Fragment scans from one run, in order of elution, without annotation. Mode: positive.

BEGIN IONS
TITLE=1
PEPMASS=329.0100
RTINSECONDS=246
174.925 12
176.943 7
245.045 4
250.977 54
251.844 4
252.926 100
283.267 4
284.248 3
293.269 3
297.124 9
311.180 15
319.737 4
END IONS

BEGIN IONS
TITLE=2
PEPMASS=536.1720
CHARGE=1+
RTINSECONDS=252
149.046 47
167.057 24
221.087 9
223.066 6
225.045 3
239.097 7
281.054 42
299.065 100
341.019 6
344.980 19
359.032 16
415.041 47
495.082 8
503.111 3
END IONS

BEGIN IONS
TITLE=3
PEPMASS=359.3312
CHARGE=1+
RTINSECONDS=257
172.157 4
278.331 14
296.219 39
303.330 4
313.286 17
314.267 100
317.279 3
323.390 4
324.090 3
327.196 4
341.218 23
342.191 14
END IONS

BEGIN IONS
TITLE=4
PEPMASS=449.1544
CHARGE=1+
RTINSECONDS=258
260.995 15
337.027 49
393.090 100
449.153 23
END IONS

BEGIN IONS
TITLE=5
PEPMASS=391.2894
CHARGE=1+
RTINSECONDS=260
113.078 33
148.964 94
167.055 23
261.148 19
279.156 100
345.382 5
346.313 7
359.326 9
373.184 15
374.037 3
END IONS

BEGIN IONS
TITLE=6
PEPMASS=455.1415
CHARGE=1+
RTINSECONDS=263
241.170 8
280.232 10
369.399 6
375.246 31
376.012 7
377.187 12
379.273 8
383.452 6
384.307 11
391.198 18
392.356 10
399.156 7
409.360 30
410.342 13
417.249 9
419.188 9
422.054 6
423.181 25
424.943 7
427.418 6
437.276 100
438.367 22
END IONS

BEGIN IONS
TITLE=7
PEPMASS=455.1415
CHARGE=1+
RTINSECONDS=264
156.159 15
299.338 13
301.183 9
327.138 12
347.284 12
371.142 10
375.225 77
377.121 28
389.752 15
391.352 21
392.243 12
399.222 10
405.427 12
409.276 75
413.667 9
419.941 10
423.169 30
437.181 100
438.253 31
439.247 21
445.886 19
446.989 30
END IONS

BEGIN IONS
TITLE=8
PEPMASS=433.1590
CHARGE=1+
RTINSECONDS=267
215.107 12
223.030 11
244.964 16
279.089 35
321.044 41
335.175 7
377.096 100
END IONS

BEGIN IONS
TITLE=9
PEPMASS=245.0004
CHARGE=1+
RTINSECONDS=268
83.079 60
99.117 7
133.109 7
139.162 4
145.955 6
147.100 53
151.105 19
161.163 5
163.022 100
169.061 3
174.189 4
179.192 6
181.204 4
185.137 7
199.121 5
201.162 5
203.137 13
213.147 12
217.273 10
227.204 27
228.167 6
END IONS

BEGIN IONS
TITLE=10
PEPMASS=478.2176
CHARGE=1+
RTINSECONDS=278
415.364 7
433.283 100
434.265 3
458.686 5
460.366 8
461.338 11
END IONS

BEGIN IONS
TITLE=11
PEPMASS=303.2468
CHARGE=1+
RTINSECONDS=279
89.041 5
121.103 4
139.078 5
141.048 5
185.039 4
191.173 5
215.138 8
219.093 4
229.205 15
231.228 22
239.245 4
247.118 5
257.310 31
258.185 9
259.149 18
267.142 22
271.164 11
275.272 17
285.206 100
286.217 32
287.245 13
294.332 7
END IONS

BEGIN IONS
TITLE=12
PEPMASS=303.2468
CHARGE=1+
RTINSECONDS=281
134.958 6
137.075 9
159.092 7
171.078 6
175.041 8
209.132 7
217.133 5
229.172 15
231.060 7
243.249 22
257.275 18
258.174 10
260.203 5
261.247 17
267.122 22
271.163 7
275.209 24
276.109 7
285.177 100
286.194 42
294.918 6
301.247 5
END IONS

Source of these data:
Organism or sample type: Mus musculus
Instrument: LTQ Orbitrap Velos
Preparation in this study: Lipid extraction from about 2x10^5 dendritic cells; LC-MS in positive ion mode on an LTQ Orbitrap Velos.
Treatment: mock inoculum
Material: dendritic cells
Method: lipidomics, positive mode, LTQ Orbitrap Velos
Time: 4 h
Data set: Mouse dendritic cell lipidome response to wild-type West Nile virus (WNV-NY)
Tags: omics, proteomics, West Nile virus
